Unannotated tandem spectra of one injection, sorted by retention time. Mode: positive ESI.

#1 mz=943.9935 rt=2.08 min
<productMz>414.278 454.767 554.823 732.075 833.852 837.603 855.881 866.874 879.696 943.994</productMz>
<RelativeIntensity>8 9 8 9 8 8 8 10 8 100</RelativeIntensity>

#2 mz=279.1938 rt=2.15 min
<productMz>96.948 132.911 141.059 151.039 152.904 193.206 201.193 203.083 216.879 218.935 250.933 275.053 277.171 279.195</productMz>
<RelativeIntensity>8 9 8 7 7 7 8 8 7 8 9 8 7 100</RelativeIntensity>

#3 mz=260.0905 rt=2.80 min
<productMz>101.951 162.980 172.951 176.072 179.960 180.104 181.083 190.166 190.922 193.992 212.951 213.076 219.100 260.091</productMz>
<RelativeIntensity>6 8 6 7 21 9 7 6 6 8 7 6 9 100</RelativeIntensity>

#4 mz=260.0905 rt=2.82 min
<productMz>100.081 117.057 138.094 162.975 179.961 182.054 184.026 198.069 202.038 203.949 216.000 219.103 232.995 260.090</productMz>
<RelativeIntensity>7 5 5 9 7 7 8 6 7 6 5 8 5 100</RelativeIntensity>

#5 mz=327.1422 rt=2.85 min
<productMz>119.051 137.055 142.997 152.164 162.970 181.082 249.079 251.092 256.092 285.282 286.286 294.280 308.188 327.142</productMz>
<RelativeIntensity>4 4 4 4 4 5 4 4 5 9 12 11 4 100</RelativeIntensity>

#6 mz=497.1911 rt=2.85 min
<productMz>186.971 191.112 206.044 215.036 254.077 254.940 256.092 260.089 261.096 278.118 291.071 363.111 427.211 497.186</productMz>
<RelativeIntensity>6 7 6 7 7 6 6 100 13 8 6 7 7 12</RelativeIntensity>

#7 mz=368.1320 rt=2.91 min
<productMz>114.064 131.043 134.119 161.095 167.066 172.086 199.095 202.101 237.142 315.173 329.176 331.111 366.156 368.131</productMz>
<RelativeIntensity>11 10 9 10 9 10 10 10 9 10 10 9 9 100</RelativeIntensity>

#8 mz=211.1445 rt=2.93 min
<productMz>131.118 138.127 139.043 142.018 154.074 157.101 163.912 168.035 177.127 183.146 196.007 203.129 209.114 211.144</productMz>
<RelativeIntensity>13 11 9 8 10 8 8 8 8 10 8 9 14 100</RelativeIntensity>

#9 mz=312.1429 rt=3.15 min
<productMz>105.069 148.071 158.995 161.057 195.142 196.094 235.140 255.127 269.126 279.117 295.146 303.097 310.173 312.141</productMz>
<RelativeIntensity>16 10 8 9 13 20 14 10 8 8 15 8 16 100</RelativeIntensity>

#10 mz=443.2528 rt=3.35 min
<productMz>109.061 138.063 215.097 224.146 325.187 327.152 344.200 364.185 365.196 367.138 402.178 441.198 441.231 443.251</productMz>
<RelativeIntensity>16 16 16 16 16 16 16 19 21 16 17 27 24 100</RelativeIntensity>

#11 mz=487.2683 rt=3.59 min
<productMz>120.043 142.025 171.113 179.112 214.068 215.089 216.093 411.124 447.791 453.253 484.763 485.246 485.317 487.267</productMz>
<RelativeIntensity>5 3 3 3 3 13 4 3 3 3 4 10 5 100</RelativeIntensity>

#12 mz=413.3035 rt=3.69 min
<productMz>151.087 193.125 273.192 282.194 282.698 283.200 284.191 291.173 302.705 369.162 397.311 411.223 411.266 413.298</productMz>
<RelativeIntensity>5 7 7 100 38 10 8 5 5 9 5 7 5 19</RelativeIntensity>

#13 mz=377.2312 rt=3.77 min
<productMz>133.100 176.990 180.104 193.123 208.186 259.146 263.094 266.060 282.196 315.172 361.099 375.179 375.251 377.228</productMz>
<RelativeIntensity>5 4 4 5 4 4 4 4 5 4 5 6 10 100</RelativeIntensity>

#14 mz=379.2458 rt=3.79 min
<productMz>174.994 198.049 199.140 203.109 262.124 283.340 300.225 304.169 319.179 324.337 353.208 377.229 377.740 379.244</productMz>
<RelativeIntensity>5 4 5 5 4 4 4 4 7 5 4 62 5 100</RelativeIntensity>

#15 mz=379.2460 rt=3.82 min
<productMz>133.090 161.136 195.111 217.078 226.959 253.005 294.767 300.118 314.098 319.125 328.011 369.177 377.229 379.244</productMz>
<RelativeIntensity>4 4 4 4 5 4 4 4 4 4 4 4 19 100</RelativeIntensity>

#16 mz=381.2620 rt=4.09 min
<productMz>100.077 162.054 221.096 266.092 295.138 296.149 302.163 324.248 360.181 361.251 363.247 379.193 379.244 381.261</productMz>
<RelativeIntensity>7 6 7 7 7 6 6 7 8 6 7 8 58 100</RelativeIntensity>

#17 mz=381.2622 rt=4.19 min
<productMz>123.118 137.060 148.075 153.071 191.090 211.134 254.150 293.685 295.140 342.743 374.859 379.188 379.243 381.261</productMz>
<RelativeIntensity>2 2 3 3 3 2 3 3 6 3 3 5 4 100</RelativeIntensity>

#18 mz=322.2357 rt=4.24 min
<productMz>151.015 175.154 191.079 219.174 222.121 233.132 241.066 242.986 245.077 270.144 282.202 288.128 295.146 322.235</productMz>
<RelativeIntensity>3 3 3 3 3 4 4 3 9 3 3 4 3 100</RelativeIntensity>

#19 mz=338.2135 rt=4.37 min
<productMz>123.082 179.970 228.837 237.197 243.939 259.213 260.060 271.165 274.212 276.246 336.084 336.218 336.248 338.212</productMz>
<RelativeIntensity>5 5 4 4 4 4 4 4 11 5 4 15 8 100</RelativeIntensity>

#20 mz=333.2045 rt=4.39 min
<productMz>129.066 160.077 169.102 177.090 177.897 179.232 301.126 308.268 313.166 315.197 316.207 317.144 331.189 333.205</productMz>
<RelativeIntensity>3 3 3 4 3 2 3 3 2 2 2 3 3 100</RelativeIntensity>

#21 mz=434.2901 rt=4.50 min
<productMz>119.088 143.094 170.147 220.931 235.133 238.078 265.175 347.045 369.005 374.890 377.171 418.294 422.178 434.290</productMz>
<RelativeIntensity>82 79 73 79 79 91 77 71 84 86 71 73 100 86</RelativeIntensity>

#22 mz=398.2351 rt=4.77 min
<productMz>144.986 284.185 315.157 315.188 317.212 336.924 340.187 359.221 361.226 370.191 390.742 394.253 395.252 398.234</productMz>
<RelativeIntensity>4 4 7 5 5 4 4 8 7 4 4 5 5 100</RelativeIntensity>

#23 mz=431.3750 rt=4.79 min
<productMz>121.099 125.112 207.185 225.195 286.209 314.393 319.175 326.218 329.183 331.191 332.270 384.164 429.313 431.371</productMz>
<RelativeIntensity>6 10 18 12 6 7 7 6 6 6 9 7 8 100</RelativeIntensity>

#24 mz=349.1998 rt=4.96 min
<productMz>122.055 135.114 136.115 136.132 138.078 214.969 296.910 298.160 299.905 305.681 319.157 329.118 347.223 349.198</productMz>
<RelativeIntensity>5 4 5 4 4 4 4 4 5 4 5 10 4 100</RelativeIntensity>

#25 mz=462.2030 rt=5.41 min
<productMz>122.058 123.047 153.086 211.004 271.179 285.244 303.250 325.033 333.151 396.182 400.201 459.339 460.326 462.204</productMz>
<RelativeIntensity>4 5 3 3 4 4 3 4 3 3 3 4 6 100</RelativeIntensity>

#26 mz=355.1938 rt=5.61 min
<productMz>147.120 157.101 214.097 217.066 233.223 261.220 291.034 313.174 325.180 336.256 337.260 340.302 353.262 355.193</productMz>
<RelativeIntensity>10 11 11 11 11 15 10 25 16 11 10 10 13 100</RelativeIntensity>

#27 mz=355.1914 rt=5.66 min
<productMz>169.926 262.218 279.200 288.929 299.080 325.181 329.910 331.195 331.314 335.261 344.698 353.279 353.335 355.192</productMz>
<RelativeIntensity>9 9 15 11 10 27 10 14 9 12 9 11 9 100</RelativeIntensity>

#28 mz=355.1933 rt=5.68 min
<productMz>107.965 129.078 150.065 261.181 264.301 279.195 280.213 318.702 325.180 326.182 336.260 338.181 353.268 355.192</productMz>
<RelativeIntensity>5 5 5 6 6 6 5 5 17 9 7 6 11 100</RelativeIntensity>

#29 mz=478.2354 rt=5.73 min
<productMz>176.982 324.165 342.252 375.193 416.273 428.186 433.018 434.684 454.190 461.173 475.303 476.223 476.296 478.230</productMz>
<RelativeIntensity>7 8 7 6 8 8 7 7 7 7 10 7 12 100</RelativeIntensity>

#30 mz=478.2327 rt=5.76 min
<productMz>97.064 112.079 148.109 214.115 220.924 230.947 245.153 312.173 390.151 428.163 440.288 472.772 476.228 478.231</productMz>
<RelativeIntensity>3 3 4 4 3 4 4 4 4 4 4 6 4 100</RelativeIntensity>

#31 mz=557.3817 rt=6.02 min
<productMz>105.072 163.079 185.995 262.034 300.042 301.176 302.180 303.188 319.203 373.272 395.472 410.236 525.403 539.377</productMz>
<RelativeIntensity>4 6 4 5 4 100 33 8 6 5 5 5 8 11</RelativeIntensity>

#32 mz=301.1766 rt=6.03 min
<productMz>105.072 117.072 123.115 133.038 147.123 173.090 207.139 232.203 239.172 249.145 258.279 299.157 299.198 301.175</productMz>
<RelativeIntensity>7 7 6 7 7 6 6 6 10 6 6 6 7 100</RelativeIntensity>

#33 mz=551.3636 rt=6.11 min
<productMz>251.135 263.131 264.139 279.195 281.144 282.143 295.157 296.164 299.153 313.169 314.175 331.179 537.368 551.360</productMz>
<RelativeIntensity>7 31 9 9 21 7 46 9 12 56 11 16 6 100</RelativeIntensity>

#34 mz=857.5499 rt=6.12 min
<productMz>144.082 214.054 214.135 301.176 302.178 303.179 342.242 369.220 579.358 580.360 601.281 605.377 855.482 857.548</productMz>
<RelativeIntensity>5 4 4 100 19 8 5 5 11 4 5 4 6 25</RelativeIntensity>

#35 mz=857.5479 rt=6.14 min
<productMz>221.123 228.157 297.878 301.175 302.178 303.176 569.375 574.355 579.361 580.362 854.443 854.486 855.521 857.546</productMz>
<RelativeIntensity>12 9 9 100 18 15 9 9 26 13 13 11 9 23</RelativeIntensity>

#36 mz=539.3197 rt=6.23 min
<productMz>105.078 158.963 243.126 256.044 386.250 498.491 498.992 499.081 504.230 504.400 523.608 537.339 537.407 539.322</productMz>
<RelativeIntensity>7 5 6 5 5 8 5 5 5 5 5 37 5 100</RelativeIntensity>

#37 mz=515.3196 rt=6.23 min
<productMz>149.133 163.103 180.179 211.025 245.162 307.197 318.319 360.072 429.114 470.132 495.353 503.578 512.301 515.320</productMz>
<RelativeIntensity>8 7 7 6 8 6 7 6 7 10 7 7 6 100</RelativeIntensity>

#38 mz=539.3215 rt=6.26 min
<productMz>103.052 125.093 220.121 230.085 279.190 319.218 480.983 492.293 498.483 507.494 519.494 528.506 537.337 539.318</productMz>
<RelativeIntensity>7 6 10 6 9 6 7 6 13 7 8 7 11 100</RelativeIntensity>

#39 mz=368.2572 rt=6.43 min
<productMz>105.074 135.119 154.986 183.167 221.167 301.178 314.153 327.196 334.171 345.207 347.664 350.279 366.141 368.258</productMz>
<RelativeIntensity>6 10 5 6 6 5 5 16 7 9 7 6 7 100</RelativeIntensity>

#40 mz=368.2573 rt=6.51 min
<productMz>127.112 157.082 223.131 301.091 306.249 319.303 324.133 325.137 327.196 345.210 365.267 366.132 366.275 368.258</productMz>
<RelativeIntensity>2 2 2 2 2 2 2 2 4 2 2 3 4 100</RelativeIntensity>

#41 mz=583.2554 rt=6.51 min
<productMz>235.133 451.209 452.203 477.260 495.270 502.082 503.243 511.219 521.478 539.265 540.268 541.270 581.254 583.255</productMz>
<RelativeIntensity>7 17 8 8 8 7 11 9 7 33 12 8 12 100</RelativeIntensity>

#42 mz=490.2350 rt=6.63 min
<productMz>145.067 215.039 239.236 240.238 288.929 313.273 331.283 419.175 433.130 442.190 460.198 487.042 488.290 490.234</productMz>
<RelativeIntensity>1 1 5 1 1 9 4 1 1 2 1 1 1 100</RelativeIntensity>

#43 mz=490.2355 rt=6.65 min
<productMz>145.106 239.241 288.923 313.272 314.278 331.285 332.284 335.154 401.162 438.214 488.331 490.234</productMz>
<RelativeIntensity>1 1 1 3 1 2 1 1 1 1 1 100</RelativeIntensity>

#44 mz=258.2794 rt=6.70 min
<productMz>109.099 111.116 113.058 119.084 121.101 133.111 137.099 141.087 155.112 187.146 189.164 207.171 256.301 258.280</productMz>
<RelativeIntensity>5 10 5 5 5 8 5 5 5 5 8 5 48 100</RelativeIntensity>

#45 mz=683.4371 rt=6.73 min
<productMz>125.060 168.071 185.077 210.077 295.208 371.160 437.158 474.384 477.310 525.162 628.290 650.052 681.411 683.436</productMz>
<RelativeIntensity>8 7 6 7 7 6 6 6 7 7 6 7 10 100</RelativeIntensity>

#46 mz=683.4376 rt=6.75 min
<productMz>95.049 130.018 172.146 196.144 287.146 331.187 348.121 362.925 407.199 497.264 578.210 590.362 650.412 683.435</productMz>
<RelativeIntensity>10 10 10 9 8 7 7 11 8 7 9 7 8 100</RelativeIntensity>

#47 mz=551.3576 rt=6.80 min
<productMz>199.092 304.183 329.071 421.937 422.260 457.274 465.233 466.264 471.362 487.134 548.328 548.405 549.365 551.355</productMz>
<RelativeIntensity>11 9 9 10 9 10 12 11 9 9 9 10 17 100</RelativeIntensity>

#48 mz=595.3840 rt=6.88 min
<productMz>155.071 156.075 188.067 243.124 297.191 309.261 351.200 427.309 459.704 509.277 568.753 592.429 593.379 595.382</productMz>
<RelativeIntensity>2 2 2 2 2 4 2 2 2 3 3 2 2 100</RelativeIntensity>

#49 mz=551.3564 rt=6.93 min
<productMz>198.209 199.098 229.189 234.069 287.149 303.139 351.184 405.782 419.178 474.158 503.291 518.981 531.304 551.353</productMz>
<RelativeIntensity>3 3 3 3 5 3 4 3 4 4 3 4 4 100</RelativeIntensity>

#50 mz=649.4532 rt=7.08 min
<productMz>183.108 225.029 273.148 275.205 316.238 335.223 411.257 442.324 456.351 613.425 615.224 634.505 645.461 649.448</productMz>
<RelativeIntensity>8 10 9 9 11 10 9 10 10 10 14 9 13 100</RelativeIntensity>

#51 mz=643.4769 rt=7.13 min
<productMz>109.065 132.016 210.017 213.100 224.221 299.674 306.242 319.157 332.162 371.694 385.277 623.520 640.398 643.475</productMz>
<RelativeIntensity>9 8 8 8 8 11 8 11 9 10 9 8 10 100</RelativeIntensity>

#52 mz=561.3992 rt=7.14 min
<productMz>165.127 201.097 220.966 254.105 256.277 288.135 297.243 337.176 399.366 420.128 433.226 554.392 559.300 561.396</productMz>
<RelativeIntensity>10 10 11 9 9 11 9 10 9 10 10 10 10 100</RelativeIntensity>

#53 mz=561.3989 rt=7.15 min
<productMz>123.117 149.067 224.015 238.114 277.196 279.191 289.189 390.655 422.206 516.363 528.487 554.148 558.796 561.397</productMz>
<RelativeIntensity>7 7 7 7 8 8 9 9 8 11 9 7 10 100</RelativeIntensity>

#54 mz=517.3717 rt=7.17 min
<productMz>193.122 217.087 226.950 234.178 319.196 371.038 402.365 470.271 471.293 481.008 503.376 515.112 515.245 517.370</productMz>
<RelativeIntensity>6 7 13 6 6 7 6 6 6 6 6 7 7 100</RelativeIntensity>

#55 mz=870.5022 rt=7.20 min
<productMz>95.092 167.071 287.314 385.215 494.303 649.323 650.324 736.038 757.414 758.414 759.426 771.447 867.512 870.499</productMz>
<RelativeIntensity>2 2 2 4 2 2 2 2 17 8 4 2 1 100</RelativeIntensity>

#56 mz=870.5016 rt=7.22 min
<productMz>295.170 385.208 494.295 512.305 513.317 628.349 649.306 743.396 757.413 758.420 759.427 771.453 851.595 870.499</productMz>
<RelativeIntensity>1 3 2 3 1 1 1 1 17 10 4 2 1 100</RelativeIntensity>

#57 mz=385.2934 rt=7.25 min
<productMz>164.075 203.043 253.056 270.320 271.321 298.788 322.262 330.220 332.862 340.304 346.674 360.228 383.368 385.292</productMz>
<RelativeIntensity>4 4 5 8 4 4 4 4 4 4 4 4 4 100</RelativeIntensity>

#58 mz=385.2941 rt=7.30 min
<productMz>66.936 147.124 162.067 283.139 304.895 336.799 353.987 376.286 382.272 382.399 383.138 383.284 383.365 385.293</productMz>
<RelativeIntensity>2 2 2 2 2 2 2 2 3 2 2 7 2 100</RelativeIntensity>

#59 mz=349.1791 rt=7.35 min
<productMz>105.076 150.145 213.777 226.144 259.037 259.245 270.317 272.304 283.179 301.167 319.175 330.217 347.220 349.177</productMz>
<RelativeIntensity>7 8 8 8 7 8 8 8 8 7 7 9 8 100</RelativeIntensity>

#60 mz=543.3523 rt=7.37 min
<productMz>123.115 244.104 261.175 337.157 342.908 362.159 397.311 496.807 519.816 540.297 540.422 541.332 541.389 543.349</productMz>
<RelativeIntensity>9 7 8 7 7 7 9 8 8 10 10 12 12 100</RelativeIntensity>

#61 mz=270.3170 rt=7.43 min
<productMz>119.022 142.015 147.153 159.011 170.027 177.096 185.131 185.177 190.996 195.036 219.135 241.044 268.263 270.315</productMz>
<RelativeIntensity>9 8 8 13 8 9 8 9 9 9 25 8 100 86</RelativeIntensity>

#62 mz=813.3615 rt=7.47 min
<productMz>211.034 212.042 219.139 224.027 281.118 415.201 429.165 430.169 430.755 431.171 481.265 513.234 536.371 811.452</productMz>
<RelativeIntensity>71 9 13 7 8 7 100 48 7 11 7 7 8 10</RelativeIntensity>

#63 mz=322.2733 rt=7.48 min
<productMz>118.075 132.093 135.116 138.136 151.059 159.010 180.992 204.108 209.080 290.073 317.078 322.270</productMz>
<RelativeIntensity>6 7 6 6 6 6 6 8 7 7 5 100</RelativeIntensity>

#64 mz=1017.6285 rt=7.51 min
<productMz>167.112 189.055 211.050 241.119 248.119 281.147 407.183 408.186 560.203 631.431 633.432 634.438 635.438 637.358</productMz>
<RelativeIntensity>7 14 7 15 6 8 8 7 6 16 100 39 15 8</RelativeIntensity>

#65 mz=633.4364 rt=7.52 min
<productMz>107.075 259.245 314.294 325.044 435.901 470.278 473.339 519.155 522.141 587.116 630.325 631.287 631.423 633.433</productMz>
<RelativeIntensity>6 7 9 6 7 8 7 8 7 8 6 10 11 100</RelativeIntensity>

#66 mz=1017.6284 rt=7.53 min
<productMz>226.949 241.119 293.190 407.182 551.275 589.230 633.431 634.436 635.498 681.092 690.364 724.919 865.017 882.016</productMz>
<RelativeIntensity>9 12 8 6 8 8 100 50 6 9 7 7 8 7</RelativeIntensity>

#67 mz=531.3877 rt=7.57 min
<productMz>185.136 210.163 305.183 310.232 400.730 412.190 461.232 461.343 464.731 481.694 528.425 529.349 529.420 531.384</productMz>
<RelativeIntensity>9 8 8 8 9 8 7 6 7 7 6 18 8 100</RelativeIntensity>

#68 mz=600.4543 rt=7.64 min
<productMz>93.070 144.940 169.125 196.113 226.952 234.111 253.091 257.188 278.214 360.203 530.364 583.382 590.375 600.447</productMz>
<RelativeIntensity>46 38 38 36 43 48 46 36 47 38 42 37 39 100</RelativeIntensity>

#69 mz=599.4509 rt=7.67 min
<productMz>129.096 133.093 159.071 159.126 169.048 177.120 211.024 308.269 334.157 363.198 385.300 514.918 597.452 599.449</productMz>
<RelativeIntensity>6 7 7 6 6 9 6 6 6 6 6 6 7 100</RelativeIntensity>

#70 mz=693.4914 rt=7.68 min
<productMz>160.084 173.056 226.950 233.993 282.162 296.163 345.663 354.219 416.294 451.357 493.777 634.451 651.397 693.489</productMz>
<RelativeIntensity>7 6 8 6 6 7 7 7 6 7 7 9 7 100</RelativeIntensity>

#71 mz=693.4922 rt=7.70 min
<productMz>123.107 170.043 175.083 179.053 195.091 372.281 389.075 413.205 537.853 547.320 615.465 616.422 691.396 693.491</productMz>
<RelativeIntensity>9 10 9 8 8 8 9 8 8 8 8 8 10 100</RelativeIntensity>

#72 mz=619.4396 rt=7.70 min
<productMz>112.110 131.053 177.109 219.148 228.930 354.219 360.839 504.453 531.351 560.298 581.243 616.411 617.411 619.439</productMz>
<RelativeIntensity>7 7 6 6 7 6 7 9 6 9 7 9 10 100</RelativeIntensity>

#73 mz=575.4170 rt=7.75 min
<productMz>150.080 159.119 178.987 235.133 252.233 379.395 397.345 398.347 403.700 459.461 515.320 569.864 573.379 575.411</productMz>
<RelativeIntensity>8 9 7 10 8 7 18 14 10 8 10 8 9 100</RelativeIntensity>

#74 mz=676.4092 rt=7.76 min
<productMz>194.075 274.130 314.118 348.290 364.310 407.203 433.263 478.180 522.410 582.414 598.449 644.397 673.471 676.404</productMz>
<RelativeIntensity>5 5 5 15 5 5 6 5 5 7 6 6 5 100</RelativeIntensity>

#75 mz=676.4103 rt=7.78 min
<productMz>148.036 152.078 282.129 348.289 349.287 362.936 364.315 408.316 481.362 496.394 530.236 547.148 588.400 676.409</productMz>
<RelativeIntensity>2 2 3 9 4 2 3 2 2 2 2 2 3 100</RelativeIntensity>

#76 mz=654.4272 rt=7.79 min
<productMz>105.076 148.077 252.139 253.142 302.239 338.245 339.248 344.214 371.195 399.215 416.245 585.536 622.405 654.421</productMz>
<RelativeIntensity>6 21 22 8 6 100 23 6 6 11 6 6 8 22</RelativeIntensity>

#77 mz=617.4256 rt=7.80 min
<productMz>149.135 186.121 213.135 215.058 217.143 253.173 301.178 305.177 338.253 448.752 614.455 615.336 615.395 617.423</productMz>
<RelativeIntensity>13 10 9 13 9 11 17 10 11 10 16 11 15 100</RelativeIntensity>

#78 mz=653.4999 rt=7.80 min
<productMz>74.882 122.097 148.075 163.069 219.135 252.138 293.279 338.245 339.249 340.256 519.004 554.936 650.406 651.834</productMz>
<RelativeIntensity>4 6 15 3 4 9 3 100 29 3 3 3 3 3</RelativeIntensity>

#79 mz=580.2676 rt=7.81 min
<productMz>146.076 263.126 267.127 330.731 397.346 398.347 463.237 488.220 489.263 535.269 536.276 537.287 553.858 577.412</productMz>
<RelativeIntensity>12 27 11 10 14 13 13 13 10 100 59 13 11 13</RelativeIntensity>

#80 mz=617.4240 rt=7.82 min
<productMz>119.101 169.022 263.205 321.109 322.133 338.238 473.824 486.379 601.531 611.265 614.397 614.450 615.425 617.423</productMz>
<RelativeIntensity>3 3 3 4 3 6 3 3 3 3 3 4 9 100</RelativeIntensity>

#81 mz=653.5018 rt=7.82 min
<productMz>123.084 148.077 150.072 158.968 230.190 251.084 252.137 302.869 310.965 338.244 339.248 341.244 342.247 343.148</productMz>
<RelativeIntensity>3 5 3 2 2 3 11 3 2 100 24 3 3 2</RelativeIntensity>

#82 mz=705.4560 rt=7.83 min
<productMz>139.071 152.073 158.963 192.009 237.038 313.274 372.216 387.303 390.261 391.170 419.263 535.225 584.519 705.453</productMz>
<RelativeIntensity>5 5 7 5 6 5 6 6 7 5 6 5 5 100</RelativeIntensity>

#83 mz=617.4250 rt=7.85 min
<productMz>125.097 145.092 181.122 333.178 338.248 360.256 363.144 402.845 431.214 584.813 591.861 614.417 615.424 617.423</productMz>
<RelativeIntensity>4 4 8 4 10 4 4 4 4 5 5 5 42 100</RelativeIntensity>

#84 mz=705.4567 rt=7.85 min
<productMz>158.960 243.954 277.180 310.158 354.234 390.259 391.250 414.233 423.344 439.290 483.176 671.724 703.358 705.454</productMz>
<RelativeIntensity>6 7 6 6 6 10 6 6 6 6 8 6 8 100</RelativeIntensity>

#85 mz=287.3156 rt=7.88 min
<productMz>105.074 189.127 195.951 204.100 220.926 256.136 285.223 287.312</productMz>
<RelativeIntensity>28 21 20 28 23 21 19 100</RelativeIntensity>

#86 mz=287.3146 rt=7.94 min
<productMz>100.121 127.943 135.119 159.071 162.026 195.102 229.222 241.174 267.152 268.269 268.300 271.172 278.211 287.312</productMz>
<RelativeIntensity>33 36 28 33 37 46 36 31 33 30 67 33 36 100</RelativeIntensity>

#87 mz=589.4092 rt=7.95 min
<productMz>158.968 226.955 279.192 304.262 305.266 307.153 309.125 311.254 374.142 377.255 484.660 586.367 587.396 589.407</productMz>
<RelativeIntensity>8 12 18 32 19 9 8 12 8 8 9 9 14 100</RelativeIntensity>

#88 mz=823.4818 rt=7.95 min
<productMz>189.163 239.237 263.027 292.060 379.233 391.182 419.173 497.306 600.370 607.285 744.338 759.236 821.513 823.473</productMz>
<RelativeIntensity>9 9 10 12 9 9 10 18 11 15 10 10 23 100</RelativeIntensity>

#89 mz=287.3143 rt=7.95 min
<productMz>105.070 128.143 220.933 221.099 257.252 268.292 277.176 285.283 285.336 287.314</productMz>
<RelativeIntensity>40 39 33 28 46 37 29 33 34 100</RelativeIntensity>

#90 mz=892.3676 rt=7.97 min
<productMz>155.072 243.138 281.147 367.142 374.912 754.281 797.813 887.250 889.354 889.490 889.879 890.359 890.862 892.366</productMz>
<RelativeIntensity>6 6 6 10 7 8 6 6 15 6 9 14 9 100</RelativeIntensity>

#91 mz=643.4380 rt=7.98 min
<productMz>156.031 200.088 204.077 242.173 286.198 337.176 345.323 439.728 475.216 543.981 579.372 610.158 641.393 643.439</productMz>
<RelativeIntensity>7 7 8 8 8 10 8 8 7 8 9 8 8 100</RelativeIntensity>

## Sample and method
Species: Cyanobacteria
Mass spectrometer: maXis
Preparation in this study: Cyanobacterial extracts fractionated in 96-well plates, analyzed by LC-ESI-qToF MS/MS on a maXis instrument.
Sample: method: LC-ESI-qToF MS/MS, maXis
Title: Cyanobacteria
